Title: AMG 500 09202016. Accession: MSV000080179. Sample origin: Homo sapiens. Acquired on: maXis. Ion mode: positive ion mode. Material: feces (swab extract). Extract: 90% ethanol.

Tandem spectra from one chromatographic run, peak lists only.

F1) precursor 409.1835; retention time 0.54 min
80.0530=0.008
126.0566=0.006
247.0985=0.006
349.1810=0.010
407.1887=0.207
409.1830=1.000

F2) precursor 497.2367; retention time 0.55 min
235.1299=0.005
277.0499=0.005
316.8389=0.005
437.2381=0.010
495.1829=0.006
495.2399=0.108
497.2367=1.000

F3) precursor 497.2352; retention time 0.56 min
95.0474=0.005
160.0788=0.006
199.1550=0.005
204.0834=0.006
313.1019=0.007
437.2378=0.020
494.7077=0.006
495.1434=0.007
495.1941=0.008
495.2404=0.106
497.2344=1.000

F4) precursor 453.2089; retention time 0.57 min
451.2148=0.107
453.2083=1.000

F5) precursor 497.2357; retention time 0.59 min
129.0693=0.006
131.0020=0.005
174.0839=0.007
177.1955=0.007
196.0664=0.006
228.0329=0.006
256.1173=0.006
257.1859=0.006
428.9451=0.006
437.2381=0.008
479.2126=0.006
495.1283=0.011
495.2417=0.101
497.2358=1.000

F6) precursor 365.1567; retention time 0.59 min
100.0754=0.014
130.0854=0.034
251.0728=0.015
299.1028=0.017
305.1544=0.033
321.1333=0.017
323.2441=0.014
329.1658=0.020
339.2204=0.024
347.1930=0.014
348.9352=0.016
363.1269=0.022
363.1634=0.375
365.1563=1.000

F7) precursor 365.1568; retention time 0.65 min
112.0414=0.021
173.0865=0.022
178.9958=0.022
202.0555=0.023
209.0988=0.030
243.1267=0.020
265.9901=0.027
271.0352=0.024
304.1141=0.025
305.1528=0.058
321.1254=0.047
363.0645=0.024
363.1596=0.452
365.1570=1.000

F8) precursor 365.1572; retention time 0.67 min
81.0352=0.022
142.0843=0.023
184.9413=0.023
228.9688=0.032
277.0864=0.022
284.0179=0.023
301.0068=0.023
305.1570=0.039
321.1252=0.039
339.2180=0.028
349.1833=0.026
363.1607=0.670
363.2486=0.035
365.1578=1.000

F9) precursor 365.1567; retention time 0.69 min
151.0107=0.020
163.1447=0.028
201.1009=0.020
211.0168=0.026
255.1281=0.018
285.0231=0.020
305.1559=0.047
314.9202=0.020
336.7453=0.018
339.2142=0.021
356.1902=0.018
363.0913=0.019
363.1634=0.391
365.1561=1.000

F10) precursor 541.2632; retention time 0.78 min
254.0670=0.022
285.0485=0.020
308.8717=0.024
321.0745=0.022
381.4176=0.021
393.2161=0.019
427.1013=0.021
481.2568=0.043
497.2262=0.025
507.5016=0.031
517.1689=0.021
539.1785=0.030
539.2670=0.269
541.2605=1.000

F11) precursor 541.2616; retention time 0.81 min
100.9952=0.023
169.9666=0.026
214.9421=0.022
246.9900=0.026
293.0356=0.023
311.1392=0.028
360.1794=0.022
389.1324=0.031
411.4049=0.024
495.9598=0.032
503.9115=0.023
539.1769=0.024
539.2655=0.316
541.2613=1.000

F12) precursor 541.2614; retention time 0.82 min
139.0459=0.021
142.9794=0.030
158.1214=0.023
215.1869=0.030
217.9904=0.023
337.1405=0.029
394.9934=0.021
429.0080=0.022
481.2679=0.024
482.2761=0.029
499.0726=0.026
518.9192=0.027
539.2649=0.144
541.2617=1.000

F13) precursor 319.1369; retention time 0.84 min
85.0830=0.049
102.0642=0.061
105.0642=0.055
124.1219=0.049
143.9403=0.047
175.1385=0.050
203.9047=0.050
221.1320=0.066
230.9991=0.055
261.1339=0.070
262.0548=0.053
285.9147=0.058
317.0995=0.074
319.1324=1.000

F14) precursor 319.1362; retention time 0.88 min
75.9345=0.135
81.0687=0.116
124.0428=0.107
153.9922=0.127
155.1174=0.099
158.0899=0.135
176.9395=0.102
187.1290=0.105
218.1106=0.102
229.1189=0.141
239.9891=0.105
255.1277=0.127
274.0019=0.185
319.1376=1.000

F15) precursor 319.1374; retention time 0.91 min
84.9602=0.165
89.0563=0.146
97.0670=0.181
156.0393=0.150
207.0545=0.138
227.8985=0.134
249.0067=0.138
258.8255=0.130
274.1422=0.150
275.0674=0.142
285.8943=0.134
302.1403=0.130
303.1451=0.185
319.1351=1.000

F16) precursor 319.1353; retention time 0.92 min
128.0322=0.124
171.1385=0.164
187.0636=0.121
197.1351=0.124
215.1370=0.148
218.9266=0.121
247.0980=0.134
255.2351=0.221
261.1186=0.181
270.0630=0.148
273.1748=0.124
273.8541=0.164
296.8622=0.124
319.1347=1.000

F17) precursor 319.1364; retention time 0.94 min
80.0555=0.629
86.0936=0.500
100.9867=0.529
141.1012=0.543
158.0811=0.514
172.0204=0.572
181.0960=0.529
183.0392=0.600
218.8670=0.686
228.0404=0.486
247.1340=0.486
271.0670=0.557
284.1209=1.000
317.0994=0.815

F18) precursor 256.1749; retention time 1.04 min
89.0577=0.250
96.0810=0.167
120.9383=0.163
124.0938=0.159
161.9659=0.353
168.0150=0.143
170.0118=0.210
173.9930=0.230
177.0196=0.143
188.0362=0.313
221.1411=0.171
232.0287=0.405
239.1503=1.000
251.0155=0.274

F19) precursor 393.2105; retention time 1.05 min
121.9901=0.071
149.0223=0.174
153.1034=0.084
194.0520=0.076
225.0658=0.081
275.8879=0.071
295.1138=0.108
307.1257=0.123
311.1756=0.069
325.1377=0.102
347.1730=0.086
348.1984=0.107
365.1909=0.124
393.2085=1.000

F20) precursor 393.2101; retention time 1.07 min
136.0592=0.025
149.0207=0.085
158.0528=0.026
162.9725=0.024
164.1040=0.035
195.0064=0.024
329.1781=0.046
330.1783=0.031
347.1894=0.148
348.1922=0.036
355.2191=0.024
357.9854=0.024
365.1995=0.067
393.2090=1.000

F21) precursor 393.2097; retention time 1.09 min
127.9920=0.056
149.0215=0.113
167.0279=0.045
211.0476=0.043
219.0883=0.040
230.1488=0.040
253.0883=0.046
279.0728=0.049
309.0826=0.040
321.0153=0.040
347.1894=0.118
348.1883=0.044
365.1986=0.068
393.2092=1.000

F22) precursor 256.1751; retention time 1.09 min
89.0571=0.319
95.0845=0.179
146.9816=0.148
151.1037=0.271
158.9245=0.197
163.9840=0.148
167.9245=0.223
186.9314=0.153
188.0353=0.297
216.0445=0.140
227.0786=0.179
232.0122=0.140
236.9423=0.245
239.1489=1.000

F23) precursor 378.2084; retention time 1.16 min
81.9725=0.226
121.0982=0.311
178.0163=0.193
178.0384=0.203
207.0459=0.189
229.1171=0.236
297.1464=0.226
333.1659=0.264
335.1721=1.000
337.1823=0.401
355.1941=0.486
356.1923=0.288
376.2075=0.189
376.3338=0.198

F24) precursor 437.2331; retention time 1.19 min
97.0647=0.070
98.9752=0.061
217.0295=0.061
223.0220=0.056
225.0262=0.077
233.0835=0.070
239.8843=0.082
307.1208=0.085
327.1746=0.077
331.2169=0.061
366.2072=0.080
379.2086=0.103
431.7145=0.059
437.2368=1.000

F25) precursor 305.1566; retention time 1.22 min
83.0573=0.052
87.0536=0.053
120.0679=0.056
134.0206=0.060
199.1104=0.057
200.1313=0.056
207.0533=0.102
226.0623=0.053
257.9788=0.072
263.9074=0.094
281.9154=0.088
303.1472=0.072
303.2085=0.074
305.1575=1.000

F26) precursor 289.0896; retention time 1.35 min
106.0703=0.161
112.1057=0.129
130.9302=0.119
152.0427=0.133
159.1122=0.119
197.1297=0.122
198.0230=0.126
210.9249=0.129
229.1123=0.133
231.0691=0.126
238.0054=0.154
245.0549=0.122
259.0162=0.122
289.0857=1.000

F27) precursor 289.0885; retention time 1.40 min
85.0289=0.102
90.9734=0.099
132.0966=0.105
136.9283=0.102
139.0054=0.096
155.1156=0.105
182.0780=0.093
185.1008=0.105
217.9874=0.102
219.0294=0.102
221.0740=0.139
225.0145=0.111
227.2086=0.142
289.0895=1.000

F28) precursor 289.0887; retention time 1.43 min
118.9404=0.033
130.0837=0.074
149.9806=0.049
157.0762=0.056
160.0452=0.052
182.9721=0.034
192.9138=0.045
194.9734=0.038
225.1114=0.056
228.8915=0.038
243.0849=0.056
255.0940=0.041
266.9140=0.048
289.0891=1.000

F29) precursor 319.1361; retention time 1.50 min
111.0265=0.097
123.1141=0.097
131.9815=0.116
144.0003=0.091
145.0679=0.108
151.0268=0.094
169.9060=0.094
171.1405=0.239
213.9766=0.114
227.0041=0.119
230.0062=0.119
230.0932=0.114
249.1081=0.151
319.1331=1.000

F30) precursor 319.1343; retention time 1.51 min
102.0512=0.096
143.9563=0.096
148.9810=0.109
171.1401=0.096
187.0017=0.130
206.0912=0.117
224.8875=0.088
228.0301=0.085
241.1082=0.088
278.9336=0.106
290.1280=0.117
292.9673=0.101
317.2174=0.305
319.1358=1.000

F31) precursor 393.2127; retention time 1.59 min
116.0730=0.037
138.9838=0.035
149.0213=0.036
194.1596=0.034
255.1563=0.039
309.1864=0.066
327.1677=0.041
329.1799=0.053
347.1921=0.159
348.1978=0.047
370.2029=0.044
371.1819=0.039
391.1126=0.040
393.2087=1.000

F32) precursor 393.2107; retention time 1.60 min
85.0990=0.041
149.0238=0.100
152.9567=0.037
207.0589=0.041
210.1129=0.038
235.0759=0.036
309.1830=0.051
327.0371=0.038
347.1844=0.200
348.1950=0.046
352.8843=0.041
355.1886=0.054
375.2079=0.044
393.2092=1.000

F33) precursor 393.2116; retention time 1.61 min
149.0198=0.062
167.0364=0.052
227.2032=0.053
230.1367=0.067
269.0872=0.049
307.1628=0.058
329.1706=0.045
347.1864=0.167
357.1996=0.045
365.2006=0.139
367.2009=0.063
390.2736=0.049
391.2873=0.046
393.2076=1.000

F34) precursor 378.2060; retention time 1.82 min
148.9741=0.075
188.0183=0.071
227.1994=0.138
243.0859=0.098
252.1377=0.071
257.0894=0.081
312.1232=0.073
317.2222=0.094
335.1900=0.146
336.1674=0.088
353.1796=0.179
355.1933=1.000
356.1965=0.069
376.1070=0.098

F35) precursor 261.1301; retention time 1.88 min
75.0212=0.050
102.9661=0.094
120.9845=0.088
152.9315=0.103
177.0524=0.106
189.0885=0.075
202.0928=0.119
207.1278=0.103
219.0304=0.106
233.9924=0.134
236.9411=0.078
237.9449=0.081
259.1155=0.209
261.1323=1.000

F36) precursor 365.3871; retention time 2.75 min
156.1788=0.737
157.1836=0.080
183.1970=1.000
184.1991=0.127

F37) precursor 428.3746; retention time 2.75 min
80.0747=0.211
87.0649=0.133
89.0818=1.000
90.0856=0.070
102.0932=0.178
107.0969=0.049
111.1021=0.064
124.1128=0.161
133.1202=0.936
134.1233=0.083
142.1286=0.049
146.1328=0.122
155.1395=0.138
177.1585=0.264

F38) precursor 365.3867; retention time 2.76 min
156.1786=0.723
157.1845=0.076
183.1969=1.000
184.2010=0.143
201.1647=0.045

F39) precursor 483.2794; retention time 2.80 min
80.0528=0.088
87.0421=0.066
89.0584=1.000
90.0619=0.047
124.0804=0.103
133.0848=0.663
144.0760=0.320
155.0956=0.056
166.0891=0.245
177.1102=0.309
188.1016=0.139
210.1160=0.070
221.1355=0.120
481.2623=0.933

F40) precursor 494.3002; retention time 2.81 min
80.0533=0.113
87.0426=0.114
89.0583=1.000
90.0612=0.069
102.0664=0.271
124.0802=0.210
133.0844=0.975
134.0862=0.059
146.0927=0.115
155.0972=0.299
168.1067=0.068
177.1114=0.327
210.1142=0.058
221.1384=0.069

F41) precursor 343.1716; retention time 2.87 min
86.0947=0.105
107.0482=0.137
107.0840=0.082
122.0953=0.087
128.0632=0.098
133.0966=0.118
147.0399=0.095
157.0939=0.098
163.1067=0.181
164.1138=0.080
281.1295=0.083
283.1423=0.082
289.1633=0.087
343.1711=1.000

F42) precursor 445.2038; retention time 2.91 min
87.0413=0.041
89.0585=0.217
102.0674=0.108
111.0733=0.036
124.0807=0.072
131.0692=0.033
133.0858=0.232
144.0767=0.055
177.1075=0.049
199.1246=0.036
275.1083=0.040
387.2016=0.035
443.2194=0.042
445.2049=1.000

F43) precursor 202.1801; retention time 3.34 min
146.0913=0.066
156.1721=0.045
174.1831=0.808
175.1860=0.060
176.0855=0.033
184.1704=0.338
185.1345=0.036
202.1811=1.000

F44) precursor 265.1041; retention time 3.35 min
81.0715=0.110
82.0360=0.080
83.0521=0.115
87.0454=0.139
117.0673=0.091
124.1219=0.094
131.0664=0.134
193.0844=0.182
196.1257=0.083
203.0852=0.080
224.1599=0.089
263.1501=0.217
263.2457=0.164
265.1031=1.000

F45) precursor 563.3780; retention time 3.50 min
81.0682=0.018
89.0576=0.033
117.0872=0.011
133.0845=0.034
157.1003=0.014
177.1145=0.011
178.1122=0.012
265.1474=0.012
319.1511=0.011
355.2660=0.019
475.2952=0.012
560.3356=0.016
561.3257=0.094
563.3777=1.000

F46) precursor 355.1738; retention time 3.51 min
91.0540=0.115
97.0637=0.101
111.0441=0.099
123.1147=0.161
135.1135=0.140
182.1566=0.095
191.1090=0.165
210.9906=0.089
237.1141=0.089
295.1480=0.144
303.2375=0.093
330.1459=0.093
353.1588=0.153
355.1737=1.000

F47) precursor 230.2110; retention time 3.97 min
85.1010=0.021
98.9697=0.022
113.0617=0.020
135.9658=0.014
145.0981=0.019
181.9773=0.021
184.2075=0.044
201.1187=0.017
202.2169=0.429
212.2014=0.255
212.2394=0.014
213.2039=0.019
230.2128=1.000

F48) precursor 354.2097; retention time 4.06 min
91.0520=0.207
93.0670=0.091
95.0870=0.100
105.0686=0.092
123.0736=0.054
185.0244=0.149
193.1207=0.057
199.0452=0.058
223.1298=0.053
303.1662=0.070
313.1835=0.583
331.1929=1.000
332.1984=0.180
333.2047=0.062

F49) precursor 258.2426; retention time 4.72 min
90.0547=0.011
212.2402=0.013
230.2470=0.339
231.2473=0.024
239.2464=0.011
240.2326=0.107
241.2381=0.015
258.2423=1.000

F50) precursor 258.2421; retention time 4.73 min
85.1033=0.014
89.0639=0.013
185.1353=0.011
212.2402=0.033
230.2480=0.363
231.2553=0.022
240.2319=0.222
241.2323=0.024
258.2422=1.000

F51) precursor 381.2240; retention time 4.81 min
93.0683=0.016
107.0509=0.023
109.1033=0.017
117.0712=0.020
177.1587=0.018
199.1161=0.016
261.1787=0.038
321.2051=0.203
322.2050=0.057
341.2155=0.025
359.2227=0.015
379.2174=0.027
379.2512=0.019
381.2248=1.000

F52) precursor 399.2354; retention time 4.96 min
98.9763=0.013
161.1315=0.014
163.1414=0.013
207.1368=0.015
231.2173=0.012
250.1244=0.020
259.1336=0.022
278.2103=0.016
281.1344=0.044
296.2952=0.243
297.2994=0.059
397.2549=0.044
397.3103=0.028
399.2347=1.000

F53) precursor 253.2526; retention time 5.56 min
81.0691=0.241
95.0844=0.157
97.0992=0.107
109.1003=0.149
111.1156=0.052
123.1161=0.251
125.1308=0.034
137.1334=0.063
141.1270=1.000
142.1316=0.077
151.1467=0.035
169.1579=0.117
235.2428=0.204
253.2533=0.871

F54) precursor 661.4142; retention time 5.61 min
87.0427=0.010
89.0591=0.010
149.1348=0.007
161.1347=0.008
227.2011=0.043
228.2036=0.013
285.2579=0.008
358.2785=0.006
461.2368=0.011
525.3430=0.010
601.3954=0.011
658.4662=0.017
659.4661=0.006
661.4141=1.000

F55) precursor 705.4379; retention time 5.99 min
184.0741=0.415
227.2010=0.087
243.1195=0.109
375.1964=0.134
447.2209=0.145
475.2560=0.087
547.3083=0.928
548.3094=0.186
563.3016=1.000
564.3077=0.285
645.4169=0.171
702.4461=0.097
703.4256=0.467
705.4310=0.875

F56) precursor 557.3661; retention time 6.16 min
171.1383=0.007
173.1442=0.006
227.2016=0.006
255.2322=0.021
256.2322=0.006
259.2421=0.009
413.2458=0.013
555.3517=0.008
557.3663=1.000

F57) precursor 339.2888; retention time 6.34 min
79.0532=0.034
81.0689=0.139
83.0837=0.120
95.0844=0.132
97.1003=0.068
109.1001=0.052
111.1152=0.051
121.1003=0.090
135.1152=0.085
247.2432=0.057
265.2519=0.344
266.2582=0.034
337.2501=0.066
339.2897=1.000

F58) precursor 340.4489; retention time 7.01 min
79.0876=0.325
81.1042=0.434
83.1190=0.264
87.0626=0.202
89.0973=0.198
95.1254=1.000
101.0842=0.366
109.1484=0.402
110.1512=0.155
115.1035=0.260
121.1537=0.272
135.1742=0.140
141.1344=0.155
149.1913=0.294

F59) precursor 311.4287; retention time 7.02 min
81.1044=0.757
93.1091=0.878
95.1244=0.768
97.1052=0.882
100.1179=0.503
107.1307=0.696
109.1477=0.946
111.1293=0.475
121.1500=0.732
125.1475=0.507
128.1628=0.450
135.1733=0.753
149.1970=1.000
167.2130=0.400

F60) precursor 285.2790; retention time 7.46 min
81.0693=0.076
83.0853=0.114
85.1007=0.272
89.0587=0.156
95.0840=0.060
97.0641=0.103
97.0997=0.079
103.0743=0.200
111.1165=0.057
117.0904=0.069
135.1168=0.054
139.1115=0.065
153.1269=0.059
285.2793=1.000

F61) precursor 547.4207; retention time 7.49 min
171.1374=0.931
172.1403=0.068
227.2006=1.000
228.2024=0.123
311.2944=0.211
312.2978=0.031

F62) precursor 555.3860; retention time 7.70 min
95.0841=0.011
119.0840=0.017
120.0890=0.010
121.1000=0.015
133.1004=0.014
135.1165=0.012
143.0834=0.014
145.0999=0.019
159.1154=0.010
175.1462=0.015
176.1517=0.013
552.4335=0.019
553.4109=0.011
555.3865=1.000

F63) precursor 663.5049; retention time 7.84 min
171.1378=0.593
172.1406=0.053
199.1691=0.989
200.1725=0.119
227.2003=1.000
228.2036=0.144
255.2320=0.609
256.2351=0.103

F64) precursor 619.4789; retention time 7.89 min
199.1692=0.993
200.1720=0.097
227.2005=1.000
228.2035=0.121
339.3271=0.061

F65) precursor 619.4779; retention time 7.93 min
171.1374=0.944
172.1413=0.082
199.1690=0.227
227.1998=0.251
228.2049=0.034
255.2315=1.000
256.2350=0.161
339.3255=0.524
340.3289=0.106
616.4483=0.032

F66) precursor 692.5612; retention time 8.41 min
171.1368=0.087
199.1681=0.062
227.1996=1.000
228.2041=0.130
255.2316=0.066
283.2618=0.095
692.5644=0.188

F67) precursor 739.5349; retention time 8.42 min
133.0843=0.013
171.1376=0.055
172.1408=0.017
227.2003=0.235
228.2036=0.061
255.2308=0.017
283.2620=0.035
309.2809=0.022
310.2834=0.017
367.3589=0.048
368.3615=0.015
736.5919=0.056
737.5972=0.023
739.5344=1.000

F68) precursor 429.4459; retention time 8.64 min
137.1191=0.089
149.1205=0.177
163.1394=0.220
165.1191=0.934
175.1049=0.081
175.1437=0.071
177.1219=0.197
191.1388=0.129
205.1565=0.176
219.1731=0.079
373.3782=0.060
401.4115=0.053
427.4737=0.056
429.4460=1.000

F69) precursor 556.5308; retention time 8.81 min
81.0693=0.059
83.0845=0.050
95.0856=0.044
254.2846=0.055
266.2850=0.182
270.2766=0.045
284.2947=0.386
302.3024=0.056
520.5103=0.162
521.5104=0.052
538.5198=1.000
539.5231=0.229
540.5339=0.050
556.5322=0.510

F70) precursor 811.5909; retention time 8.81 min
171.1368=0.081
199.1682=0.119
227.2006=0.611
228.2039=0.092
255.2315=0.639
256.2354=0.125
283.2614=0.043
309.2806=0.029
310.2820=0.028
311.2942=0.165
312.2990=0.041
808.6490=0.476
809.6546=0.290
811.5918=1.000

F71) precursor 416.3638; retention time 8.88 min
122.0705=0.046
123.0790=0.085
135.0793=0.026
150.0664=0.118
151.0745=0.829
152.0801=0.091
177.0910=0.061
191.1048=0.160
205.1256=0.026
416.3630=1.000

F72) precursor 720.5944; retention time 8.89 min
171.1370=0.084
199.1698=0.196
227.2000=1.000
228.2030=0.156
255.2314=0.925
256.2334=0.136
257.2364=0.043
283.2635=0.100
309.2815=0.043
311.2958=0.115
720.5964=0.507

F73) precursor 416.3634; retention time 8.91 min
123.0790=0.091
137.0579=0.041
150.0673=0.111
151.0749=0.791
152.0810=0.081
163.0756=0.031
164.0808=0.027
176.0811=0.031
177.0888=0.059
191.1047=0.162
205.1215=0.039
414.3772=0.026
416.3632=1.000

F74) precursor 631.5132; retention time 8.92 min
199.1684=0.034
227.1997=0.974
228.2027=0.146
255.2310=1.000
256.2347=0.140
283.2625=0.034

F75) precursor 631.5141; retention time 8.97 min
171.1372=0.222
199.1674=0.136
227.1996=1.000
228.2056=0.176
255.2316=0.994
256.2345=0.107
283.2630=0.214
284.2662=0.066
311.2939=0.208
312.2976=0.031

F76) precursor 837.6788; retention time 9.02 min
117.0903=0.008
227.1991=0.007
283.2556=0.005
311.2926=0.048
312.2956=0.054
421.4005=0.007
553.4183=0.014
833.5501=0.006
833.6268=0.010
833.7349=0.012
834.5833=0.011
834.6603=0.006
834.7227=0.006
837.6790=1.000

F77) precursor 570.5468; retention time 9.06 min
81.0686=0.041
83.0851=0.038
95.0855=0.041
266.2845=0.128
268.2630=0.048
280.3009=0.078
284.2943=0.236
285.2972=0.038
298.3105=0.172
534.5241=0.150
552.5355=1.000
553.5385=0.225
554.5477=0.076
570.5464=0.625

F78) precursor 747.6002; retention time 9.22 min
227.2006=0.813
228.2034=0.110
255.2322=1.000
256.2363=0.158
283.2634=0.839
284.2684=0.152

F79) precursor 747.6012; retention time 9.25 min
227.2009=1.000
228.2044=0.122
255.2321=0.629
256.2361=0.113
283.2639=0.877
284.2677=0.149

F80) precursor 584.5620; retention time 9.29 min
81.0689=0.056
97.1014=0.069
266.2878=0.062
268.3027=0.113
280.3032=0.277
281.3027=0.076
282.2845=0.046
298.3111=0.542
299.3151=0.155
548.5376=0.082
566.5516=1.000
567.5569=0.261
568.5584=0.091
584.5630=0.960

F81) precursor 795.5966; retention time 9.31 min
199.1655=0.011
227.2003=0.101
228.2051=0.031
255.2318=0.020
283.2649=0.080
284.2657=0.024
309.2769=0.027
310.2839=0.009
311.2999=0.008
791.6270=0.012
792.6610=0.076
793.5079=0.012
793.6538=0.039
795.5967=1.000

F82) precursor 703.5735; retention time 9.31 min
227.2003=0.912
228.2045=0.124
255.2316=0.776
256.2349=0.114
283.2634=1.000
284.2674=0.210
285.2717=0.030

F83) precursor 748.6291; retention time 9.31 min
199.1707=0.019
227.2007=0.447
228.2053=0.110
255.2327=0.392
256.2317=0.055
283.2633=0.519
284.2650=0.098
309.2797=0.022
311.2961=0.053
744.8401=0.020
748.6299=1.000

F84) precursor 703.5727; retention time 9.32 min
199.1712=0.033
227.2006=1.000
228.2031=0.118
255.2319=0.592
256.2362=0.083
283.2635=0.947
284.2655=0.169
311.2953=0.039

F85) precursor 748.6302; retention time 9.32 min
199.1649=0.031
227.2006=0.438
228.1992=0.060
255.2328=0.176
256.2393=0.019
257.2478=0.015
283.2615=0.324
284.2628=0.059
309.2822=0.046
311.2993=0.017
748.6295=1.000

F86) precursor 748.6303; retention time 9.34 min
135.1171=0.050
227.2007=0.747
228.2055=0.104
255.2327=0.340
256.2325=0.071
283.2623=0.693
284.2651=0.108
309.2798=0.156
311.2973=0.049
551.4038=0.043
627.4631=0.036
745.4113=0.037
746.6104=0.133
748.6308=1.000

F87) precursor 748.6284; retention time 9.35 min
83.0850=0.048
227.2002=1.000
228.2047=0.140
255.2314=0.385
256.2385=0.134
283.2629=0.736
284.2650=0.072
309.2800=0.432
310.2785=0.043
311.2964=0.062
469.2834=0.050
636.1324=0.048
746.6175=0.077
748.6308=0.432

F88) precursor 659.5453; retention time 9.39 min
199.1691=0.038
227.1998=1.000
228.2049=0.119
255.2314=0.638
256.2375=0.126
283.2634=0.898
284.2674=0.141
311.2874=0.040

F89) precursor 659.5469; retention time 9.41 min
86.1066=0.031
112.1195=0.030
183.1537=0.033
199.1706=0.076
227.1995=0.906
228.2054=0.102
255.2316=0.356
256.2372=0.134
257.2462=0.038
283.2637=1.000
284.2704=0.213
553.3768=0.033

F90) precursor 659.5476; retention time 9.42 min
85.0652=0.082
171.1435=0.090
211.1522=0.086
227.2008=0.703
228.1996=0.176
229.2146=0.093
254.8607=0.073
255.2296=0.297
283.2637=1.000
284.2662=0.279
309.2488=0.099
310.2574=0.082
311.2993=0.239
355.2712=0.114

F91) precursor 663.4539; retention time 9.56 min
147.1193=0.092
251.0481=0.110
327.0801=0.414
383.1433=0.543
439.2012=0.857
440.2098=0.295
495.2670=0.920
496.2730=0.211
551.3287=0.433
552.3271=0.104
607.3908=1.000
608.3976=0.362
660.4730=0.113
663.4565=0.912
